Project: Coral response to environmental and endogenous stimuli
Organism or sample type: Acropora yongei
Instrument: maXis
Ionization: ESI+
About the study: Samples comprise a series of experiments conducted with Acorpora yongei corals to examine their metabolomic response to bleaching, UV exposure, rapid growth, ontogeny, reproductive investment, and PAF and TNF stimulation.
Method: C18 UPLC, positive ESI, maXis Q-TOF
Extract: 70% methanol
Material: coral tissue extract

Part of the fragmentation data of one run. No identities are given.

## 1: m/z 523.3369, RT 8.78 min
[
	150.130 | 262
	271.861 | 270
	283.086 | 291
	453.332 | 1000
	454.342 | 607
	481.366 | 565
	484.375 | 291
	520.340 | 376
	521.310 | 257
	521.359 | 308
]

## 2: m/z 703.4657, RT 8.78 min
[
	200.952 | 252
	215.034 | 301
	226.949 | 1000
	265.244 | 279
	294.933 | 341
	301.149 | 279
	304.258 | 442
	311.156 | 248
	362.923 | 757
	439.339 | 261
]

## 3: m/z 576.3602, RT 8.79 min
[
	158.967 | 693
	159.970 | 659
	166.088 | 829
	167.082 | 705
	174.103 | 693
	303.082 | 863
	346.192 | 716
	477.332 | 648
	573.427 | 659
	574.441 | 1000
]

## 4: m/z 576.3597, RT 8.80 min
[
	166.090 | 831
	221.132 | 740
	249.128 | 714
	299.276 | 701
	325.206 | 727
	478.397 | 766
	573.355 | 1000
	573.865 | 701
	574.383 | 987
	574.420 | 766
]

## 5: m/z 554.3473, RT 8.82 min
[
	133.084 | 882
	216.930 | 824
	219.207 | 853
	226.954 | 808
	295.159 | 808
	318.228 | 868
	329.058 | 868
	425.204 | 838
	487.336 | 824
	552.341 | 1000
]

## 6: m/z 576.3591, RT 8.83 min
[
	201.051 | 734
	210.119 | 766
	223.093 | 670
	243.981 | 1000
	257.244 | 649
	373.259 | 628
	439.312 | 617
	474.327 | 564
	573.451 | 553
	574.500 | 553
]

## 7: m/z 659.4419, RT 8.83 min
[
	184.071 | 545
	262.250 | 720
	294.243 | 462
	431.916 | 538
	459.061 | 462
	514.265 | 515
	534.487 | 1000
	544.339 | 424
	546.370 | 417
	657.457 | 561
]

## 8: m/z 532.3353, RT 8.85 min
[
	155.101 | 842
	166.096 | 976
	188.097 | 878
	210.108 | 829
	359.264 | 781
	394.300 | 695
	474.313 | 829
	491.322 | 805
	530.360 | 744
	530.397 | 1000
]

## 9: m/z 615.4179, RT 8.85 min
[
	158.963 | 1000
	195.124 | 545
	200.964 | 491
	226.951 | 782
	287.099 | 591
	302.207 | 518
	459.263 | 509
	515.367 | 836
	518.389 | 554
	568.484 | 518
]

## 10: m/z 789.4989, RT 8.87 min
[
	201.955 | 648
	349.311 | 637
	367.320 | 659
	396.377 | 780
	423.313 | 648
	446.904 | 703
	463.340 | 1000
	479.313 | 714
	572.547 | 714
	787.516 | 846
]

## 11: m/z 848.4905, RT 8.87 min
[
	184.071 | 257
	234.889 | 194
	305.212 | 305
	306.210 | 229
	453.325 | 277
	645.510 | 1000
	646.512 | 368
	663.517 | 448
	664.520 | 199
	830.529 | 227
]

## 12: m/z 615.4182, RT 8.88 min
[
	144.924 | 850
	169.064 | 955
	200.947 | 850
	224.973 | 940
	226.955 | 1000
	329.091 | 791
	349.162 | 895
	435.290 | 850
	444.255 | 955
	517.367 | 836
]

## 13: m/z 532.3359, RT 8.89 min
[
	144.074 | 663
	223.134 | 610
	246.119 | 547
	259.080 | 516
	294.937 | 737
	347.163 | 1000
	381.304 | 684
	433.373 | 600
	493.255 | 526
	530.424 | 747
]

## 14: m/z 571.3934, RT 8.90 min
[
	216.926 | 487
	242.923 | 487
	283.196 | 559
	315.122 | 550
	341.234 | 676
	405.270 | 532
	445.253 | 559
	445.287 | 505
	527.346 | 1000
	539.869 | 559
]

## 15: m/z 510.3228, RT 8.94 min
[
	193.078 | 380
	200.950 | 451
	253.055 | 416
	307.266 | 416
	351.170 | 394
	441.342 | 1000
	451.208 | 416
	467.366 | 458
	489.317 | 493
	508.370 | 465
]

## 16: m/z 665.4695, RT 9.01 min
[
	130.002 | 113
	148.013 | 1000
	158.962 | 98
	538.507 | 90
	540.472 | 907
	541.471 | 490
	542.468 | 124
	558.485 | 620
	559.486 | 163
	663.453 | 110
]

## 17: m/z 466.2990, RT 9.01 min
[
	139.068 | 953
	199.107 | 905
	209.075 | 810
	257.080 | 841
	265.969 | 841
	377.805 | 953
	425.322 | 968
	427.311 | 857
	433.251 | 1000
	463.326 | 889
]

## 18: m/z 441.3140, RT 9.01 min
[
	120.088 | 607
	123.116 | 741
	135.114 | 1000
	173.095 | 637
	191.101 | 674
	253.194 | 518
	270.700 | 518
	281.222 | 696
	323.241 | 563
	424.358 | 518
]

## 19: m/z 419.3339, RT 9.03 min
[
	95.086 | 256
	109.100 | 330
	133.101 | 343
	145.099 | 376
	147.116 | 417
	157.100 | 1000
	159.116 | 500
	173.132 | 350
	365.316 | 691
	383.330 | 349
]

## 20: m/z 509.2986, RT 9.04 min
[
	173.142 | 72
	239.956 | 66
	407.265 | 60
	415.293 | 56
	441.330 | 1000
	442.334 | 302
	443.339 | 152
	465.331 | 69
	507.349 | 61
	507.376 | 117
]

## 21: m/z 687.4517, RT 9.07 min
[
	135.006 | 761
	241.974 | 685
	390.191 | 750
	399.290 | 728
	411.115 | 652
	411.184 | 804
	617.427 | 641
	651.436 | 728
	684.586 | 1000
	685.579 | 685
]

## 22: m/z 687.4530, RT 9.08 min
[
	145.051 | 469
	226.948 | 492
	258.274 | 461
	377.308 | 500
	500.478 | 492
	581.381 | 539
	684.557 | 1000
	684.592 | 680
	685.473 | 492
	685.576 | 508
]

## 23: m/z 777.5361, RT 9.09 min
[
	184.073 | 1000
	200.956 | 632
	235.087 | 713
	263.052 | 758
	369.888 | 644
	437.860 | 644
	442.336 | 644
	573.395 | 713
	614.825 | 713
	775.548 | 678
]

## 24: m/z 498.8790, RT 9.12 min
[
	158.966 | 653
	223.138 | 168
	226.952 | 1000
	294.945 | 206
	363.203 | 247
	429.138 | 165
	430.913 | 171
	455.344 | 260
	497.317 | 182
	497.369 | 239
]

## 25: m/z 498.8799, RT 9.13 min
[
	97.071 | 240
	125.056 | 190
	158.962 | 1000
	161.150 | 163
	216.121 | 170
	226.951 | 626
	352.908 | 207
	455.357 | 237
	459.347 | 243
	496.344 | 170
]

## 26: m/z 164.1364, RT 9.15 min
[
	107.073 | 127
	117.054 | 143
	120.080 | 190
	122.087 | 138
	133.072 | 121
	134.094 | 710
	135.104 | 1000
	148.110 | 150
	149.121 | 232
	150.127 | 150
]

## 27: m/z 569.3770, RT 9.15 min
[
	132.985 | 240
	155.091 | 295
	158.961 | 1000
	160.960 | 240
	226.951 | 825
	230.141 | 299
	291.104 | 277
	409.160 | 263
	445.269 | 244
	465.285 | 258
]

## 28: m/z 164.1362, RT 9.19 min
[
	120.079 | 313
	121.085 | 124
	134.096 | 616
	135.102 | 1000
	136.108 | 215
	137.069 | 115
	146.094 | 140
	148.114 | 313
	150.118 | 155
	164.140 | 120
]

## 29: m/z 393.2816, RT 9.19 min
[
	131.096 | 38
	132.085 | 46
	146.104 | 53
	149.023 | 1000
	150.025 | 228
	151.028 | 78
	167.027 | 75
	281.170 | 144
	282.177 | 60
	283.179 | 43
]

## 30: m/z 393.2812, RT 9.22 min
[
	66.024 | 28
	121.027 | 64
	149.023 | 1000
	149.074 | 30
	150.025 | 120
	151.030 | 26
	153.085 | 27
	167.033 | 60
	200.946 | 24
	281.173 | 104
]

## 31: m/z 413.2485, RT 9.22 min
[
	121.104 | 170
	150.125 | 252
	153.090 | 154
	171.002 | 443
	189.014 | 594
	227.177 | 172
	240.123 | 162
	271.205 | 154
	301.141 | 1000
	302.153 | 143
]

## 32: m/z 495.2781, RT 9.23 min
[
	123.116 | 667
	131.085 | 578
	158.964 | 766
	200.864 | 600
	207.106 | 644
	226.956 | 1000
	236.921 | 766
	265.075 | 578
	269.308 | 733
	293.172 | 700
]

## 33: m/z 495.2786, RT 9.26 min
[
	141.133 | 65
	158.961 | 86
	226.953 | 177
	267.268 | 94
	302.135 | 67
	373.268 | 67
	455.350 | 1000
	456.351 | 456
	457.370 | 114
	473.351 | 67
]

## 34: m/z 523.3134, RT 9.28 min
[
	186.091 | 80
	413.391 | 62
	415.312 | 60
	455.348 | 1000
	456.355 | 291
	457.353 | 70
	468.930 | 63
	480.355 | 96
	481.398 | 84
	482.375 | 101
]

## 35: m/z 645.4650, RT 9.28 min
[
	218.921 | 235
	226.954 | 348
	262.254 | 445
	263.258 | 265
	280.265 | 296
	500.482 | 491
	518.494 | 1000
	519.494 | 268
	547.432 | 305
	643.396 | 323
]

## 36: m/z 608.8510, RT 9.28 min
[
	142.027 | 166
	200.951 | 1000
	226.949 | 161
	259.167 | 155
	336.929 | 196
	369.337 | 144
	431.296 | 147
	496.372 | 150
	606.263 | 150
	606.665 | 169
]

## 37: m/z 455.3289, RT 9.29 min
[
	174.957 | 812
	252.874 | 922
	301.138 | 953
	401.248 | 656
	413.268 | 828
	414.256 | 922
	452.522 | 781
	453.365 | 984
	453.518 | 1000
	453.549 | 859
]

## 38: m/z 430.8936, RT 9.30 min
[
	90.977 | 424
	97.106 | 211
	121.102 | 228
	137.132 | 202
	158.110 | 222
	158.962 | 1000
	159.113 | 430
	173.127 | 208
	226.942 | 251
	379.336 | 631
]

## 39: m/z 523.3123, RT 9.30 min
[
	153.125 | 202
	252.883 | 192
	257.014 | 173
	274.901 | 176
	358.203 | 167
	455.342 | 1000
	456.263 | 186
	481.270 | 231
	521.325 | 167
	521.358 | 215
]

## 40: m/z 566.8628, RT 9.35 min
[
	135.096 | 110
	144.089 | 127
	158.964 | 550
	197.984 | 98
	219.021 | 95
	226.951 | 1000
	227.958 | 193
	278.247 | 96
	341.281 | 95
	465.204 | 106
]

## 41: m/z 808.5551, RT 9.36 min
[
	118.066 | 552
	193.925 | 604
	226.950 | 1000
	326.097 | 584
	335.213 | 573
	413.185 | 573
	621.470 | 563
	745.566 | 615
	789.488 | 719
	806.545 | 563
]

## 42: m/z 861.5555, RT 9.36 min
[
	184.077 | 939
	193.153 | 924
	425.329 | 879
	465.373 | 1000
	473.882 | 848
	536.595 | 803
	607.479 | 803
	695.465 | 939
	775.487 | 879
	851.407 | 894
]

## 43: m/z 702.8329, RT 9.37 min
[
	226.950 | 1000
	285.075 | 118
	294.938 | 224
	325.210 | 128
	337.202 | 114
	349.258 | 118
	362.928 | 166
	393.297 | 161
	524.494 | 122
	572.833 | 116
]

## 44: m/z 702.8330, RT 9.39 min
[
	158.961 | 181
	184.071 | 129
	226.952 | 1000
	228.948 | 112
	242.920 | 112
	294.937 | 169
	311.164 | 139
	362.922 | 287
	514.898 | 108
	700.955 | 112
]

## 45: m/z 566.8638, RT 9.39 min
[
	139.111 | 116
	141.092 | 114
	158.965 | 518
	184.071 | 123
	197.083 | 114
	201.167 | 125
	220.127 | 112
	226.950 | 1000
	274.111 | 148
	362.919 | 186
]

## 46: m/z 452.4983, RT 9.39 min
[
	123.084 | 405
	137.130 | 595
	184.884 | 474
	189.141 | 397
	228.268 | 509
	233.098 | 414
	237.157 | 500
	289.169 | 466
	301.132 | 1000
	385.200 | 509
]

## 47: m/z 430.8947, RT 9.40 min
[
	90.978 | 165
	152.992 | 126
	158.963 | 1000
	226.947 | 229
	227.955 | 145
	243.214 | 145
	299.080 | 138
	301.131 | 153
	393.307 | 126
	429.312 | 148
]

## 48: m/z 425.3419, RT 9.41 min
[
	98.980 | 771
	121.104 | 853
	135.087 | 853
	149.098 | 754
	155.081 | 803
	195.090 | 902
	232.879 | 1000
	251.092 | 1000
	253.187 | 853
	254.192 | 918
]

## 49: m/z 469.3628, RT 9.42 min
[
	110.061 | 933
	136.113 | 814
	156.983 | 797
	192.061 | 1000
	200.950 | 949
	221.147 | 949
	242.941 | 797
	251.190 | 966
	401.260 | 763
	427.299 | 814
]

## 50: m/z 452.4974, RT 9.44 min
[
	97.104 | 967
	158.972 | 836
	228.265 | 967
	242.278 | 918
	257.184 | 950
	263.154 | 934
	317.210 | 950
	382.332 | 967
	397.334 | 885
	420.221 | 1000
]

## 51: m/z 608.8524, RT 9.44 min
[
	160.970 | 129
	165.125 | 133
	200.952 | 1000
	267.977 | 110
	279.158 | 110
	336.927 | 145
	378.309 | 112
	419.373 | 122
	423.311 | 133
	431.209 | 112
]

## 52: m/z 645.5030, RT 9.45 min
[
	165.164 | 142
	226.955 | 122
	264.268 | 355
	280.264 | 184
	500.490 | 129
	502.497 | 561
	503.503 | 377
	508.340 | 167
	520.507 | 1000
	521.506 | 246
]

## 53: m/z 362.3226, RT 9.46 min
[
	104.966 | 242
	122.976 | 379
	157.153 | 395
	158.964 | 1000
	226.950 | 532
	266.250 | 282
]

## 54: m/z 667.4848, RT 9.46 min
[
	148.013 | 812
	149.011 | 228
	200.951 | 177
	294.944 | 202
	500.491 | 191
	509.305 | 157
	542.485 | 1000
	543.490 | 246
	560.509 | 304
	665.458 | 180
]

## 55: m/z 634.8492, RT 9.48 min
[
	150.123 | 155
	158.964 | 154
	207.138 | 95
	226.951 | 1000
	227.949 | 131
	323.107 | 103
	339.116 | 95
	362.929 | 115
	462.363 | 93
	578.347 | 107
]

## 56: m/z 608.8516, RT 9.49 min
[
	151.112 | 149
	200.951 | 539
	226.951 | 227
	269.204 | 151
	336.926 | 1000
	337.931 | 176
	409.121 | 136
	457.255 | 136
	457.860 | 146
	606.930 | 151
]

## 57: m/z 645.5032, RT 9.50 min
[
	262.258 | 236
	264.268 | 782
	280.262 | 337
	500.484 | 216
	502.496 | 792
	503.496 | 428
	520.507 | 1000
	521.513 | 942
	522.507 | 232
	643.404 | 224
]

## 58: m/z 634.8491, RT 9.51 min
[
	158.963 | 172
	210.069 | 75
	226.950 | 1000
	227.955 | 143
	255.221 | 86
	294.936 | 80
	356.199 | 75
	377.214 | 72
	567.457 | 75
	576.343 | 86
]

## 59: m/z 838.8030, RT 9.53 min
[
	184.074 | 365
	226.949 | 549
	362.925 | 1000
	383.256 | 219
	394.314 | 247
	430.908 | 528
	432.919 | 260
	498.896 | 326
	566.880 | 420
	836.563 | 309
]

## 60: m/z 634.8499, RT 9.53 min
[
	158.965 | 200
	189.938 | 75
	200.952 | 112
	216.926 | 67
	226.950 | 1000
	228.957 | 69
	244.074 | 78
	265.163 | 73
	362.919 | 68
	588.836 | 66
]

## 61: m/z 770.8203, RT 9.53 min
[
	158.966 | 273
	184.072 | 248
	195.096 | 181
	226.950 | 1000
	227.956 | 209
	294.902 | 218
	362.924 | 337
	423.302 | 190
	430.907 | 469
	498.896 | 187
]

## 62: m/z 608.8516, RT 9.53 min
[
	158.962 | 143
	200.950 | 1000
	201.956 | 128
	207.057 | 124
	226.953 | 320
	237.110 | 135
	336.926 | 259
	343.177 | 124
	378.921 | 117
	474.379 | 124
]

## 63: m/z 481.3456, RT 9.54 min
[
	110.073 | 518
	135.119 | 491
	145.060 | 582
	195.099 | 482
	198.216 | 491
	229.038 | 454
	277.959 | 573
	419.099 | 445
	461.370 | 445
	479.268 | 1000
]

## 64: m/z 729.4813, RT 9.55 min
[
	151.073 | 934
	176.009 | 918
	213.109 | 934
	244.980 | 869
	265.143 | 918
	271.123 | 869
	290.019 | 951
	298.918 | 1000
	520.489 | 869
	662.464 | 885
]

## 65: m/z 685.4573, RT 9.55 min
[
	158.959 | 1000
	185.074 | 488
	226.950 | 729
	288.993 | 504
	294.141 | 473
	298.918 | 449
	336.223 | 449
	362.177 | 449
	375.115 | 504
	481.382 | 527
]

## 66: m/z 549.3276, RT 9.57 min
[
	121.065 | 188
	135.121 | 167
	158.962 | 182
	222.157 | 165
	230.928 | 172
	323.146 | 157
	351.198 | 165
	439.346 | 154
	481.361 | 1000
	482.365 | 732
]

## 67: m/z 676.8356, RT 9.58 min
[
	131.083 | 154
	200.953 | 1000
	226.951 | 270
	261.108 | 177
	336.929 | 429
	404.910 | 197
	525.358 | 174
	540.359 | 162
	639.468 | 156
	641.473 | 168
]

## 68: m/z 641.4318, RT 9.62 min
[
	198.971 | 541
	225.092 | 587
	226.959 | 569
	242.926 | 541
	311.923 | 541
	502.496 | 670
	518.495 | 706
	520.519 | 1000
	547.406 | 871
	578.247 | 532
]

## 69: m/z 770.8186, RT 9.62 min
[
	226.950 | 1000
	227.958 | 223
	268.939 | 186
	294.941 | 232
	362.925 | 663
	379.922 | 183
	430.917 | 554
	525.328 | 180
	566.828 | 297
	643.467 | 201
]

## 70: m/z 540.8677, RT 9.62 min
[
	158.965 | 171
	184.074 | 112
	200.954 | 1000
	201.949 | 112
	226.943 | 243
	295.139 | 124
	348.177 | 109
	457.325 | 124
	499.903 | 112
	502.336 | 129
]

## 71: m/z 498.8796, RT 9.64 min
[
	158.964 | 1000
	161.055 | 201
	162.021 | 195
	163.036 | 186
	176.981 | 216
	226.952 | 841
	238.122 | 189
	467.350 | 643
	468.355 | 183
	471.263 | 207
]

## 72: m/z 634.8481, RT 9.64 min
[
	158.965 | 175
	226.953 | 1000
	227.074 | 78
	264.119 | 83
	294.934 | 85
	315.188 | 74
	362.846 | 82
	430.920 | 128
	566.374 | 77
	632.407 | 83
]

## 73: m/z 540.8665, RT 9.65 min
[
	198.097 | 135
	200.952 | 1000
	226.957 | 124
	254.880 | 117
	277.112 | 106
	394.227 | 115
	470.322 | 126
	499.368 | 180
	538.627 | 129
	539.349 | 217
]

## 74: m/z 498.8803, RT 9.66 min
[
	90.977 | 135
	158.090 | 153
	158.964 | 984
	188.075 | 132
	226.951 | 1000
	305.246 | 140
	453.358 | 171
	467.344 | 179
	468.358 | 314
	469.379 | 140
]

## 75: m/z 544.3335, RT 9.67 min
[
	125.130 | 911
	201.952 | 1000
	226.954 | 839
	290.149 | 857
	338.933 | 786
	366.901 | 804
	430.351 | 821
	441.295 | 1000
	474.290 | 804
	510.357 | 804
]

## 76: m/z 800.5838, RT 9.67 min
[
	226.954 | 176
	257.228 | 193
	275.234 | 512
	292.264 | 246
	328.321 | 1000
	584.529 | 240
	585.547 | 226
	590.558 | 190
	602.557 | 286
	620.556 | 360
]

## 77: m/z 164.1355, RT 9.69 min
[
	107.075 | 133
	120.080 | 480
	122.092 | 130
	134.097 | 394
	135.105 | 1000
	136.106 | 133
	138.094 | 139
	147.085 | 202
	148.113 | 250
	149.119 | 160
]

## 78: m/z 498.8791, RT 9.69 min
[
	158.963 | 1000
	162.938 | 159
	180.168 | 207
	226.952 | 979
	227.948 | 159
	228.951 | 180
	389.351 | 145
	439.355 | 192
	495.558 | 171
	497.276 | 186
]

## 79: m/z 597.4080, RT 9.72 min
[
	158.964 | 555
	175.951 | 584
	200.951 | 872
	226.953 | 872
	249.179 | 624
	339.303 | 564
	442.159 | 594
	531.440 | 624
	595.380 | 1000
	595.667 | 584
]

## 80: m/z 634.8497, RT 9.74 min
[
	158.963 | 154
	226.949 | 1000
	227.955 | 104
	263.115 | 81
	274.186 | 81
	294.938 | 92
	294.971 | 104
	362.849 | 91
	362.930 | 158
	631.454 | 99
]

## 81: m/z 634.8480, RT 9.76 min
[
	158.965 | 82
	200.950 | 80
	226.953 | 1000
	227.959 | 86
	294.933 | 80
	294.953 | 204
	305.155 | 71
	362.933 | 135
	493.339 | 67
	570.743 | 66
]

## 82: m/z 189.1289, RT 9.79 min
[
	108.901 | 116
	121.091 | 126
	134.096 | 1000
	135.103 | 131
	148.109 | 225
	149.118 | 574
	150.122 | 128
	159.094 | 269
	160.072 | 157
	174.113 | 203
]

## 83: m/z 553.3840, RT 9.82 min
[
	107.085 | 784
	124.119 | 852
	160.970 | 825
	197.975 | 784
	200.953 | 784
	201.971 | 878
	216.920 | 1000
	349.291 | 905
	353.192 | 852
	419.337 | 973
]

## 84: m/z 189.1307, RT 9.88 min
[
	93.066 | 186
	118.963 | 174
	134.096 | 1000
	149.116 | 700
	157.070 | 156
	159.100 | 171
	160.111 | 135
	173.098 | 144
	174.132 | 156
	189.134 | 153
]

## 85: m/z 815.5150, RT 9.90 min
[
	158.965 | 630
	200.950 | 595
	226.948 | 950
	328.315 | 305
	336.924 | 660
	404.916 | 780
	430.915 | 340
	472.902 | 1000
	540.892 | 390
	650.869 | 285
]

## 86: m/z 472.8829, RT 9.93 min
[
	135.002 | 95
	158.963 | 90
	200.949 | 1000
	203.023 | 128
	226.948 | 162
	243.943 | 98
	265.962 | 185
	336.923 | 90
	403.273 | 93
	407.340 | 84
]

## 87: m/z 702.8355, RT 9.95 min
[
	158.963 | 288
	226.950 | 1000
	294.938 | 274
	296.987 | 106
	362.926 | 345
	430.913 | 302
	431.913 | 83
	485.371 | 105
	498.902 | 84
	700.488 | 79
]

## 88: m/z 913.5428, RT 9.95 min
[
	200.951 | 292
	226.952 | 334
	378.905 | 275
	416.219 | 194
	430.916 | 239
	472.903 | 224
	540.871 | 272
	845.600 | 1000
	846.590 | 546
	847.578 | 236
]

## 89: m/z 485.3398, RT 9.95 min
[
	90.977 | 565
	150.122 | 409
	185.057 | 530
	200.950 | 487
	291.270 | 495
	417.230 | 382
	455.347 | 1000
	456.357 | 922
	467.352 | 400
	482.563 | 374
]

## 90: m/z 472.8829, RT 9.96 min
[
	107.966 | 172
	158.966 | 237
	200.949 | 1000
	218.117 | 158
	226.943 | 217
	413.179 | 165
	426.366 | 247
	470.343 | 182
	471.322 | 234
	471.377 | 196
]

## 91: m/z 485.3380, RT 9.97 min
[
	129.989 | 158
	200.955 | 164
	268.943 | 193
	274.134 | 177
	313.810 | 161
	440.508 | 180
	455.350 | 1000
	456.364 | 267
	473.367 | 187
	482.575 | 187
]

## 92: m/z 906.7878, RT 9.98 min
[
	226.950 | 616
	362.927 | 853
	430.917 | 1000
	486.380 | 174
	498.903 | 341
	566.894 | 286
	702.848 | 213
	702.888 | 202
	838.605 | 240
	839.625 | 248
]

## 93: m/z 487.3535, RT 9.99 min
[
	129.986 | 227
	176.995 | 208
	200.953 | 377
	200.986 | 196
	349.309 | 246
	362.957 | 208
	455.349 | 1000
	456.347 | 504
	457.350 | 208
	485.361 | 496
]

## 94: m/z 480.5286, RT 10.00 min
[
	102.971 | 1000
	140.960 | 869
	193.080 | 886
	223.164 | 1000
	256.299 | 902
	270.307 | 755
	309.134 | 918
	420.332 | 787
	450.357 | 869
	477.805 | 820
]

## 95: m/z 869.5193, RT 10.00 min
[
	164.936 | 165
	226.951 | 523
	294.934 | 242
	362.925 | 311
	430.908 | 235
	498.905 | 168
	732.558 | 173
	801.565 | 1000
	802.573 | 635
	803.571 | 183
]

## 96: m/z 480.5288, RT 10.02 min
[
	121.100 | 504
	158.968 | 413
	172.953 | 404
	193.087 | 468
	212.202 | 385
	223.132 | 541
	242.279 | 1000
	256.298 | 431
	271.321 | 385
	478.539 | 459
]

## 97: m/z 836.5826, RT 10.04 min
[
	158.962 | 192
	200.951 | 217
	226.956 | 987
	294.938 | 246
	320.126 | 183
	362.931 | 654
	430.920 | 1000
	431.915 | 308
	498.910 | 201
	566.894 | 324
]

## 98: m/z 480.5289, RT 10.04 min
[
	123.045 | 927
	189.167 | 782
	270.317 | 841
	284.349 | 782
	307.156 | 797
	333.197 | 739
	345.211 | 884
	350.974 | 1000
	384.235 | 782
	478.276 | 986
]

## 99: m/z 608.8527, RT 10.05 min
[
	135.005 | 125
	158.966 | 171
	200.955 | 1000
	201.959 | 164
	226.950 | 139
	239.966 | 157
	336.939 | 150
	417.341 | 134
	563.256 | 114
	573.463 | 123
]

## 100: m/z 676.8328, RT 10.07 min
[
	200.955 | 234
	226.953 | 491
	265.959 | 379
	307.157 | 222
	336.927 | 1000
	338.930 | 260
	362.928 | 225
	404.915 | 692
	404.969 | 287
	472.909 | 435
]

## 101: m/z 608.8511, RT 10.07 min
[
	129.989 | 156
	197.980 | 122
	200.952 | 1000
	201.954 | 175
	226.949 | 411
	268.940 | 148
	271.030 | 125
	336.926 | 272
	350.872 | 115
	573.458 | 254
]

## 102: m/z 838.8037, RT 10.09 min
[
	226.952 | 795
	227.951 | 166
	294.936 | 230
	320.127 | 176
	362.924 | 503
	430.913 | 1000
	431.920 | 144
	498.902 | 145
	566.891 | 144
	836.623 | 147
]

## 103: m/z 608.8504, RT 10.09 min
[
	200.951 | 774
	226.950 | 254
	227.958 | 217
	265.961 | 293
	268.934 | 281
	269.961 | 199
	336.927 | 1000
	362.934 | 208
	404.916 | 364
	472.906 | 235
]

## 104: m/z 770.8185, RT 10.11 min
[
	226.953 | 366
	362.924 | 997
	430.912 | 1000
	498.894 | 530
	499.898 | 192
	511.317 | 220
	566.885 | 597
	566.951 | 200
	634.429 | 197
	634.874 | 293
]

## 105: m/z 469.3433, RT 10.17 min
[
	124.937 | 127
	129.989 | 230
	158.963 | 394
	197.976 | 120
	200.020 | 139
	200.949 | 208
	207.064 | 122
	261.897 | 139
	466.534 | 1000
	467.541 | 558
]

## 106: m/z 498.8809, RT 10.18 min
[
	90.977 | 73
	158.964 | 1000
	209.111 | 83
	226.950 | 566
	229.079 | 129
	318.801 | 74
	429.333 | 90
	460.386 | 68
	496.399 | 133
	497.363 | 78
]

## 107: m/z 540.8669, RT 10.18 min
[
	129.985 | 285
	135.002 | 295
	158.965 | 909
	197.976 | 191
	200.952 | 1000
	226.949 | 279
	295.116 | 185
	310.930 | 176
	395.187 | 185
	537.575 | 182
]

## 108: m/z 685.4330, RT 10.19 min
[
	129.994 | 869
	143.999 | 762
	158.968 | 714
	226.952 | 762
	233.160 | 714
	265.959 | 893
	289.935 | 750
	315.137 | 798
	682.600 | 869
	683.437 | 1000
]

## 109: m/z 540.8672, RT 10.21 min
[
	128.952 | 125
	129.990 | 139
	135.004 | 132
	158.965 | 121
	200.951 | 1000
	226.955 | 226
	265.961 | 347
	472.355 | 123
	538.595 | 143
	539.329 | 128
]

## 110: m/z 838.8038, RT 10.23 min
[
	226.953 | 688
	265.968 | 151
	276.922 | 101
	294.941 | 130
	362.929 | 749
	430.913 | 1000
	498.904 | 134
	566.896 | 160
	576.468 | 148
	634.877 | 135
]

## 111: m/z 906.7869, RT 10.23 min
[
	158.963 | 262
	226.953 | 1000
	362.928 | 385
	397.329 | 186
	430.916 | 935
	432.918 | 257
	447.901 | 216
	498.907 | 459
	499.915 | 221
	566.896 | 385
]

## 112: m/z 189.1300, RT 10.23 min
[
	118.963 | 150
	119.065 | 142
	134.096 | 1000
	135.096 | 342
	146.095 | 150
	149.120 | 479
	151.127 | 145
	173.111 | 189
	174.125 | 271
	175.127 | 176
]

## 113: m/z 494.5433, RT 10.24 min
[
	224.239 | 273
	242.281 | 263
	270.308 | 293
	277.144 | 278
	309.814 | 273
	319.148 | 303
	355.257 | 273
	461.320 | 333
	492.416 | 374
	492.547 | 1000
]

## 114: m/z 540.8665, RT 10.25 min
[
	129.987 | 151
	197.971 | 121
	200.951 | 1000
	227.959 | 121
	336.938 | 133
	337.940 | 131
	428.980 | 128
	506.295 | 136
	524.297 | 170
	525.295 | 131
]

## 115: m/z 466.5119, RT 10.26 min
[
	123.942 | 394
	129.986 | 919
	132.985 | 381
	138.059 | 406
	158.963 | 919
	171.007 | 331
	189.015 | 375
	226.953 | 1000
	265.951 | 331
	359.255 | 388
]

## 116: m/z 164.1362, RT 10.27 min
[
	107.075 | 67
	119.059 | 63
	120.083 | 79
	121.090 | 185
	133.080 | 59
	134.096 | 486
	135.103 | 1000
	136.107 | 93
	148.112 | 290
	149.119 | 262
]

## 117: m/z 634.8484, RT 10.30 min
[
	158.962 | 248
	193.861 | 48
	195.133 | 49
	196.168 | 52
	226.951 | 1000
	227.960 | 52
	228.951 | 66
	294.942 | 121
	362.928 | 106
	417.944 | 54
]

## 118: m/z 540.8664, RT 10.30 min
[
	121.096 | 118
	130.990 | 145
	158.964 | 275
	182.194 | 142
	200.952 | 1000
	237.117 | 133
	265.969 | 243
	294.940 | 123
	325.193 | 142
	501.395 | 118
]
